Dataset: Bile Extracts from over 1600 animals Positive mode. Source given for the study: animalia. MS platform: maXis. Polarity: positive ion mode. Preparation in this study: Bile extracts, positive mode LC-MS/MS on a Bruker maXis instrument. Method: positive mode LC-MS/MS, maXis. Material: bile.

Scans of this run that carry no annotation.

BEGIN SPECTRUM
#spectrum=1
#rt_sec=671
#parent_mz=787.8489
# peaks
158.9488 ... 0.07
175.0346 ... 0.13
176.0657 ... 0.08
200.9586 ... 0.08
216.9177 ... 0.07
226.9540 ... 1.00
243.9352 ... 0.13
244.9417 ... 0.08
256.9619 ... 0.05
270.9862 ... 0.06
294.9298 ... 0.07
310.9429 ... 0.06
311.0157 ... 0.05
311.9174 ... 0.05
312.0067 ... 0.05
312.0422 ... 0.08
315.0059 ... 0.08
362.9077 ... 0.05
379.9130 ... 0.08
430.9173 ... 0.09
447.9035 ... 0.07
448.9420 ... 0.05
END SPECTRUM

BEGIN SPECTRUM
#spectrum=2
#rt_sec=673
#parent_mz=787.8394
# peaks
135.0042 ... 0.06
158.9672 ... 0.15
162.0437 ... 0.04
175.0371 ... 0.07
176.0442 ... 0.07
176.0658 ... 0.11
200.9469 ... 0.08
226.9532 ... 1.00
243.9432 ... 0.24
244.9635 ... 0.08
294.9383 ... 0.10
310.9288 ... 0.07
311.0223 ... 0.05
311.9243 ... 0.11
312.0330 ... 0.10
336.9290 ... 0.06
362.9198 ... 0.06
378.9105 ... 0.08
463.2209 ... 0.05
END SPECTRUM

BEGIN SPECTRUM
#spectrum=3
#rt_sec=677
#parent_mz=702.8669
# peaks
158.9671 ... 0.22
226.9518 ... 1.00
294.9430 ... 0.08
362.9273 ... 0.11
END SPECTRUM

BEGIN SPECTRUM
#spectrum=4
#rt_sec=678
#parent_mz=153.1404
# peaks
96.0876 ... 0.07
111.0926 ... 0.10
153.1402 ... 1.00
END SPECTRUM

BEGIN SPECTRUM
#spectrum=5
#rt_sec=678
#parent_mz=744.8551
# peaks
129.9886 ... 0.06
135.0048 ... 0.22
158.9494 ... 0.08
158.9674 ... 0.11
200.9529 ... 1.00
201.9402 ... 0.05
203.0672 ... 0.06
226.9460 ... 0.42
268.9359 ... 0.06
268.9586 ... 0.05
269.9671 ... 0.08
270.9718 ... 0.57
271.9861 ... 0.06
336.9329 ... 0.30
337.9211 ... 0.06
338.9372 ... 0.07
362.9185 ... 0.09
404.9214 ... 0.10
406.9600 ... 0.10
424.9661 ... 0.06
END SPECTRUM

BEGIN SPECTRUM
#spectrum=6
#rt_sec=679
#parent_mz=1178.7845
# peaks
158.9705 ... 0.09
226.8779 ... 0.06
226.9005 ... 0.07
226.9494 ... 0.63
294.9401 ... 0.15
312.0401 ... 0.08
352.9005 ... 0.05
362.9267 ... 0.27
363.9116 ... 0.05
430.9142 ... 1.00
498.8976 ... 0.43
499.9061 ... 0.05
501.9859 ... 0.05
566.8854 ... 0.35
567.8966 ... 0.08
568.8928 ... 0.05
634.8158 ... 0.06
634.8751 ... 0.30
702.7881 ... 0.08
702.8663 ... 0.15
770.7805 ... 0.08
770.8445 ... 0.11
END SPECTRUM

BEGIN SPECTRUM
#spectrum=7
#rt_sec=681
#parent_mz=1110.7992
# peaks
158.9607 ... 0.05
226.8941 ... 0.08
226.9511 ... 0.83
227.9534 ... 0.06
270.9803 ... 0.09
294.9487 ... 0.12
298.0251 ... 0.06
362.9223 ... 0.95
430.9104 ... 1.00
431.9013 ... 0.12
432.9125 ... 0.11
447.9015 ... 0.05
498.9073 ... 0.44
566.8782 ... 0.54
634.8530 ... 0.18
634.8918 ... 0.17
636.9136 ... 0.06
702.8560 ... 0.23
703.8585 ... 0.05
770.7699 ... 0.06
770.8540 ... 0.17
906.8176 ... 0.06
END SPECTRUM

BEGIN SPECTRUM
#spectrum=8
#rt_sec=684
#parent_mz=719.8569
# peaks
134.9981 ... 0.08
158.9657 ... 0.14
167.0325 ... 0.07
175.0306 ... 0.15
175.9542 ... 0.07
176.0695 ... 0.24
200.9415 ... 0.13
226.9536 ... 1.00
243.9400 ... 0.18
244.9759 ... 0.06
270.9917 ... 0.07
308.8933 ... 0.09
312.0304 ... 0.10
313.0212 ... 0.06
314.9886 ... 0.06
362.9242 ... 0.13
378.9541 ... 0.05
379.9205 ... 0.09
END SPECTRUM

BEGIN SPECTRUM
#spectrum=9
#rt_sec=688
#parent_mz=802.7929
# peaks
158.9470 ... 0.04
158.9635 ... 0.11
200.9536 ... 0.05
226.9538 ... 1.00
227.9590 ... 0.04
294.9347 ... 0.05
362.9185 ... 0.10
392.8850 ... 0.05
396.9114 ... 0.05
430.9178 ... 0.11
END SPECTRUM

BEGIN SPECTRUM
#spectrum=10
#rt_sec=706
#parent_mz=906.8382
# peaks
158.9676 ... 0.05
226.9526 ... 1.00
294.9388 ... 0.11
362.8635 ... 0.04
362.9245 ... 0.31
430.8651 ... 0.05
430.9149 ... 0.26
498.9006 ... 0.09
566.8935 ... 0.04
END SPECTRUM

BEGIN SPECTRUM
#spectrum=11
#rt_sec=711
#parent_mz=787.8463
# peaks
107.9671 ... 0.07
158.9652 ... 0.23
175.0386 ... 0.06
176.0731 ... 0.06
216.9136 ... 0.05
226.9507 ... 1.00
243.9402 ... 0.29
270.9537 ... 0.06
294.9377 ... 0.06
311.0056 ... 0.07
311.9209 ... 0.11
312.0063 ... 0.06
362.9191 ... 0.16
379.9101 ... 0.10
430.9200 ... 0.06
END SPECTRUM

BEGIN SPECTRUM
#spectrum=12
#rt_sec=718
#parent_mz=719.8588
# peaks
107.9644 ... 0.07
135.0041 ... 0.11
158.9632 ... 0.11
159.9768 ... 0.05
162.9975 ... 0.05
176.0678 ... 0.12
226.8910 ... 0.05
226.9528 ... 1.00
228.9559 ... 0.09
243.9418 ... 0.24
265.9187 ... 0.04
298.0304 ... 0.04
308.8774 ... 0.05
311.0074 ... 0.12
311.9368 ... 0.05
312.0361 ... 0.07
336.9337 ... 0.05
362.9124 ... 0.05
380.9471 ... 0.05
516.9624 ... 0.04
END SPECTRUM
